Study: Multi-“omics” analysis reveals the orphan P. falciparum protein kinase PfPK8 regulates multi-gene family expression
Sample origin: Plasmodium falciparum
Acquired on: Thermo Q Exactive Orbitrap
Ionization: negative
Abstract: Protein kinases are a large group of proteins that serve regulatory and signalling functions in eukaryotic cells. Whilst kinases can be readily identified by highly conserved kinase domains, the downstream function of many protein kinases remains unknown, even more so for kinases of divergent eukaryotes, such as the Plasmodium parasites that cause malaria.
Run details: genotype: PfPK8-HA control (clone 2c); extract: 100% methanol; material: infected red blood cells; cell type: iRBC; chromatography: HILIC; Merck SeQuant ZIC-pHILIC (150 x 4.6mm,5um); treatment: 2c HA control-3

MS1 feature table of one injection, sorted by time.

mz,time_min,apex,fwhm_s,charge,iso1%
675.390,9.11,2.6e5,15,-,-
954.622,9.13,7.6e4,7,-,-
296.137,9.13,5.9e4,9,-,-
851.488,9.14,2.3e5,14,1,61
134.047,9.14,1.0e5,7,-,-
696.299,9.16,1.4e5,10,1,19
312.077,9.16,7.0e4,11,-,-
89.017,9.17,3.3e5,6,-,-
676.393,9.17,1.2e5,13,-,-
624.337,9.21,8.1e4,5,-,-
499.252,9.21,6.9e4,16,-,-
193.050,9.22,8.3e4,14,-,-
127.897,9.22,7.8e4,19,-,-
119.050,9.22,7.3e4,9,-,-
173.093,9.24,1.7e5,32,-,-
91.028,9.24,1.4e5,28,-,-
267.066,9.24,8.6e4,27,-,-
93.973,9.25,9.9e4,5,-,-
112.997,9.25,8.4e4,7,-,-
620.272,9.25,6.3e4,8,-,-
112.977,9.27,1.3e5,12,-,-
89.030,9.30,4.4e5,10,-,-
112.994,9.30,1.7e5,18,-,-
516.330,9.30,1.4e5,15,-,-
328.045,9.30,1.3e5,14,-,-
112.975,9.30,6.4e4,6,-,-
237.137,9.31,2.8e5,8,-,-
251.070,9.31,1.4e5,10,-,-
741.500,9.35,1.5e5,13,-,-
89.033,9.36,9.5e4,7,-,-
498.175,9.38,1.7e5,57,-,-
96.970,9.38,1.6e5,19,-,-
237.144,9.39,1.6e5,15,-,-
735.271,9.43,2.3e5,47,1,34
203.104,9.43,8.0e4,24,-,-
128.046,9.43,5.1e4,18,-,-
455.182,9.44,1.9e5,22,-,-
650.320,9.46,8.6e4,17,-,-
89.019,9.49,2.4e5,7,-,-
253.131,9.49,1.0e5,14,-,-
205.606,9.49,8.7e4,10,-,-
126.905,9.49,5.1e4,9,-,-
412.220,9.51,1.8e5,21,-,-
112.978,9.51,1.5e5,8,-,-
513.146,9.55,1.7e5,12,-,-
93.973,9.55,1.1e5,18,-,-
117.056,9.55,5.7e4,23,-,-
217.082,9.57,2.4e5,26,-,-
91.022,9.57,8.4e4,14,-,-
128.041,9.60,5.6e4,8,-,-
238.065,9.62,1.9e5,6,-,-
475.118,9.62,1.9e5,10,-,-
112.977,9.62,1.5e5,6,-,-
93.973,9.63,1.4e5,8,-,-
119.050,9.63,7.3e4,16,-,-
820.572,9.63,5.7e4,22,-,-
185.082,9.63,5.3e4,9,-,-
241.090,9.65,9.6e4,10,-,-
99.045,9.65,9.0e4,14,-,-
237.045,9.66,3.2e5,9,-,-
134.047,9.66,1.2e5,10,-,-
298.189,9.66,1.1e5,22,-,-
103.015,9.66,1.0e5,6,-,-
115.040,9.66,9.9e4,6,-,-
103.999,9.66,9.7e4,23,-,-
714.507,9.66,5.3e4,9,-,-
154.087,9.66,5.1e4,7,-,-
244.130,9.68,1.4e5,14,-,-
128.043,9.68,7.0e4,9,-,-
341.183,9.69,4.7e5,24,1,18
301.088,9.71,1.8e5,8,-,-
112.995,9.73,1.1e5,8,-,-
112.978,9.74,1.2e5,7,-,-
475.119,9.76,2.3e5,11,-,-
370.234,9.76,1.3e5,14,-,-
718.532,9.76,9.1e4,6,-,-
730.540,9.76,5.0e4,10,-,-
93.973,9.77,1.5e5,6,-,-
372.222,9.77,1.3e5,10,-,-
105.936,9.77,1.2e5,6,-,-
790.549,9.77,8.8e4,9,-,-
100.985,9.79,1.3e5,5,-,-
579.282,9.79,1.2e5,18,-,-
132.868,9.79,1.1e5,11,-,-
1190.987,9.79,5.8e4,13,-,-
691.430,9.80,2.9e5,57,-,-
746.563,9.80,5.0e4,16,-,-
875.685,9.82,1.0e5,18,-,-
185.082,9.83,9.9e4,11,-,-
201.114,9.83,8.7e4,10,-,-
237.137,9.85,4.9e5,23,-,-
112.977,9.85,1.5e5,8,-,-
128.024,9.85,1.4e5,4,-,-
475.262,9.87,2.0e5,14,-,-
317.126,9.87,2.0e5,21,-,-
112.993,9.87,1.5e5,5,-,-
294.178,9.87,9.5e4,12,-,-
463.259,9.87,5.3e4,7,-,-
624.336,9.88,5.2e4,9,-,-
185.105,9.90,2.2e5,25,-,-
